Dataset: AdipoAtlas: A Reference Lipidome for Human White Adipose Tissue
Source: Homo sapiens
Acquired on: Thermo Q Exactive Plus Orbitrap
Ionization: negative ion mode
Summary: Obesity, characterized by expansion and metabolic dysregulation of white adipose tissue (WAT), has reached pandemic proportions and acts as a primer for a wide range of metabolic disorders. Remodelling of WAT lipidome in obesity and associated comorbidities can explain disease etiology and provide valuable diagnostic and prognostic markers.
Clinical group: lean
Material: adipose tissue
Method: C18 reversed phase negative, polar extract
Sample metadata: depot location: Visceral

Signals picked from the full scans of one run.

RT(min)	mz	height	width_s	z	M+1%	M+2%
0.57	156.996	3.4e4	10	-	-	-
0.57	111.045	3.3e4	12	-	-	-
0.58	150.983	3.1e5	22	-	-	-
0.58	197.890	1.8e5	21	-	-	-
0.58	113.024	1.3e5	21	-	-	-
0.58	606.734	8.8e4	6	-	-	-
0.58	544.763	8.2e4	8	-	-	-
0.58	141.056	7.0e4	15	-	-	-
0.58	139.999	6.6e4	8	-	-	-
0.58	414.755	6.3e4	6	-	-	-
0.58	296.839	6.1e4	8	-	-	-
0.58	473.836	4.9e4	15	-	-	-
0.58	612.677	4.4e4	5	-	-	-
0.58	560.758	4.2e4	8	-	-	-
0.58	157.016	4.0e4	4	-	-	-
0.58	420.841	4.0e4	10	-	-	-
0.58	460.803	3.7e4	7	-	-	-
0.58	522.768	3.7e4	6	-	-	-
0.58	654.696	3.6e4	6	-	-	-
0.58	334.824	3.5e4	9	-	-	-
0.58	556.733	3.4e4	7	-	-	-
0.59	316.801	2.7e5	12	-	-	-
0.59	318.798	1.7e5	12	-	-	-
0.59	376.851	1.2e5	11	-	-	-
0.59	343.820	5.8e4	11	-	-	-
0.59	521.773	5.6e4	20	-	-	-
0.59	456.788	4.4e4	15	-	-	-
0.59	314.806	3.3e4	13	-	-	-
0.59	648.683	3.2e4	7	-	-	-
0.60	464.821	3.8e4	9	-	-	-
0.60	444.826	3.2e4	14	-	-	-
0.60	466.747	7.4e4	12	-	-	-
0.60	402.851	3.6e4	10	-	-	-
0.61	153.900	8.6e4	23	-	-	-
0.61	394.817	3.9e4	13	-	-	-
0.62	304.909	1.8e5	20	-	-	-
0.62	199.887	7.0e4	19	-	-	-
0.62	488.808	4.4e4	18	-	-	-
0.62	686.751	4.3e4	12	-	-	-
0.62	318.891	3.7e4	19	-	-	-
0.62	468.816	3.2e4	19	-	-	-
0.63	608.735	4.0e4	11	-	-	-
0.64	320.886	6.0e5	20	1	6	-
0.64	472.833	4.6e5	16	-	-	-
0.64	534.804	2.5e5	15	-	-	-
0.64	470.838	7.1e4	12	1	38	-
0.64	288.806	4.4e4	13	-	-	-
0.64	410.802	3.6e4	15	-	-	-
0.64	337.876	3.4e4	18	-	-	-
0.65	602.792	7.2e4	17	-	-	-
0.65	406.846	4.3e4	19	-	-	-
0.66	462.805	1.1e5	15	-	-	-
0.66	474.833	5.0e4	17	-	-	-
0.66	275.906	3.8e4	18	-	-	-
0.66	318.895	3.6e4	17	-	-	-
0.66	125.899	3.5e4	20	-	-	-
0.66	278.902	7.5e4	22	-	-	-
0.66	214.880	3.5e4	15	-	-	-
0.67	540.821	1.2e5	17	-	-	-
0.68	113.061	3.6e4	20	-	-	-
0.69	388.874	2.2e5	18	-	-	-
0.69	148.939	4.4e4	2	-	-	-
0.69	464.801	3.3e4	16	-	-	-
0.70	197.902	1.1e5	21	-	-	-
0.70	608.809	5.0e4	17	-	-	-
0.70	176.979	3.5e4	19	-	-	-
0.70	306.772	3.3e4	15	-	-	-
0.72	123.902	9.0e4	23	-	-	-
0.72	524.775	5.9e4	16	-	-	-
0.72	346.890	4.6e4	19	-	-	-
0.72	222.985	3.7e4	20	-	-	-
0.72	258.916	4.0e5	21	-	-	-
0.72	192.929	1.2e5	9	-	-	-
0.72	324.908	3.6e4	19	-	-	-
0.73	172.007	1.4e5	35	-	-	-
0.73	187.861	1.3e5	17	-	-	-
0.73	456.861	1.3e5	16	-	-	-
0.73	332.660	4.9e4	18	-	-	-
0.73	670.779	4.1e4	15	-	-	-
0.73	199.899	3.5e4	21	-	-	-
0.74	234.761	4.1e5	20	-	-	-
0.74	227.894	7.7e4	23	-	-	-
0.74	524.849	7.0e4	12	-	-	-
0.74	443.831	5.5e4	16	-	-	-
0.74	375.843	5.0e4	19	-	-	-
0.74	294.880	4.8e4	18	-	-	-
0.74	191.946	4.7e4	12	-	-	-
0.74	288.936	4.5e4	14	-	-	-
0.74	378.845	3.8e4	15	-	-	-
0.74	518.832	3.6e4	15	-	-	-
0.75	175.959	6.9e4	18	-	-	-
0.75	198.803	4.1e4	4	-	-	-
0.76	232.764	7.1e5	19	-	-	-
0.76	230.766	4.9e5	20	-	-	-
0.76	225.897	2.3e5	21	-	-	-
0.76	159.979	4.7e4	18	-	-	-
0.76	312.855	4.0e4	16	-	-	-
0.77	478.790	3.3e4	16	-	-	-
0.78	310.858	9.8e4	17	-	-	-
0.78	164.927	9.0e4	12	-	-	-
0.78	322.887	4.4e4	18	-	-	-
0.79	330.662	4.6e4	17	-	-	-
0.79	239.949	4.2e4	20	-	-	-
0.79	450.845	3.6e4	13	-	-	-
0.79	148.939	3.8e4	11	-	-	-
0.79	410.865	3.6e4	13	-	-	-
0.80	160.976	5.3e4	20	-	-	-
0.80	178.949	4.6e4	21	-	-	-
0.82	146.961	1.3e5	21	-	-	-
0.83	189.858	8.4e4	17	-	-	-
0.84	176.962	6.8e4	17	-	-	-
0.84	372.901	3.4e4	12	-	-	-
0.85	226.966	8.0e4	16	-	-	-
0.85	112.986	7.8e5	16	-	-	-
0.85	256.955	4.2e5	5	-	-	-
0.85	228.960	1.7e5	5	-	-	-
0.85	239.903	1.1e5	4	-	-	-
0.85	229.874	1.0e5	4	-	-	-
0.85	304.914	9.6e4	13	-	-	-
0.85	240.911	7.0e4	4	-	-	-
0.85	210.950	6.9e4	6	-	-	-
0.85	288.927	4.6e4	4	-	-	-
0.85	272.883	4.1e4	3	-	-	-
0.86	242.943	2.8e5	13	1	6	-
0.86	172.958	2.4e5	6	-	-	-
0.86	232.925	6.8e4	4	-	-	-
0.86	332.860	4.5e4	16	-	-	-
0.86	219.845	3.9e4	5	-	-	-
0.86	154.947	3.8e4	5	-	-	-
0.87	326.903	4.7e5	18	-	-	-
0.87	378.918	1.8e5	3	-	-	-
0.87	310.931	1.7e5	10	-	-	-
0.87	248.887	9.7e4	5	-	-	-
0.87	294.953	5.2e4	6	-	-	-
0.87	186.929	5.1e4	12	-	-	-
0.87	411.881	4.9e4	2	-	-	-
0.87	592.836	4.2e4	14	-	-	-
0.87	254.917	3.8e4	7	-	-	-
0.87	218.963	3.7e4	5	-	-	-
0.87	250.884	3.3e4	5	-	-	-
0.88	394.891	7.5e5	3	1	6	-
0.88	384.862	2.7e5	3	-	-	-
0.88	215.868	1.9e5	17	-	-	-
0.88	462.878	1.8e5	2	-	-	-
0.88	316.874	1.8e5	4	1	9	31
0.88	217.865	1.3e5	15	-	-	-
0.88	530.865	1.1e5	3	-	-	-
0.88	205.840	9.8e4	4	-	-	-
0.88	125.873	9.4e4	15	-	-	-
0.88	386.858	9.3e4	3	-	-	-
0.88	446.906	9.2e4	2	-	-	-
0.88	514.893	8.7e4	3	-	-	-
0.88	582.881	6.8e4	2	-	-	-
0.88	452.849	6.4e4	8	-	-	-
0.88	520.837	6.1e4	2	-	-	-
0.88	666.841	5.9e4	3	-	-	-
0.88	174.865	5.9e4	5	-	-	-
0.88	127.870	5.8e4	17	-	-	-
0.88	588.824	5.4e4	2	-	-	-
0.88	374.833	4.9e4	3	-	-	-
0.88	392.896	4.3e4	3	-	-	-
0.88	368.889	4.2e4	5	-	-	-
0.88	734.828	3.8e4	2	-	-	-
0.88	504.864	3.5e4	3	-	-	-
0.88	376.830	3.4e4	2	-	-	-
0.89	160.842	8.2e5	4	1	3	71
0.89	170.871	5.0e5	16	-	-	-
0.89	126.881	4.7e5	7	-	-	-
0.89	172.868	3.4e5	7	-	-	-
0.89	164.836	2.5e5	4	-	-	-
0.89	207.837	8.2e4	4	-	-	-
0.89	158.847	5.7e4	4	-	-	-
0.89	130.875	4.5e4	6	-	-	-
0.89	656.812	4.4e4	4	-	-	-
0.89	168.875	3.9e4	6	-	-	-
0.90	128.878	2.9e5	7	-	-	-
0.91	124.886	3.6e4	6	-	-	-
0.92	136.863	8.9e5	15	-	-	-
0.92	138.860	1.7e5	15	-	-	-
0.93	112.983	1.8e5	2	-	-	-
0.93	248.952	5.3e4	8	-	-	-
0.93	968.732	4.1e4	4	-	-	-
0.94	953.797	4.0e4	8	-	-	-
0.94	841.789	3.7e4	5	-	-	-
0.94	1046.749	3.4e4	3	-	-	-
0.95	136.862	2.8e5	14	-	-	-
0.95	267.073	2.0e5	11	-	-	-
0.95	180.813	1.7e5	11	-	-	-
0.95	222.765	8.3e4	10	-	-	-
0.95	719.858	6.2e4	12	-	-	-
0.95	150.886	5.8e4	3	-	-	-
0.95	237.091	5.2e4	10	-	-	-
0.95	426.830	5.1e4	4	-	-	-
0.95	163.897	4.7e4	5	-	-	-
0.96	228.903	1.0e6	4	-	-	-
0.96	364.877	1.0e6	4	-	-	-
0.96	432.865	9.5e5	4	1	6	66
0.96	178.815	7.1e5	12	-	-	-
0.96	119.947	6.1e5	5	-	-	-
0.96	158.975	3.2e5	5	-	-	-
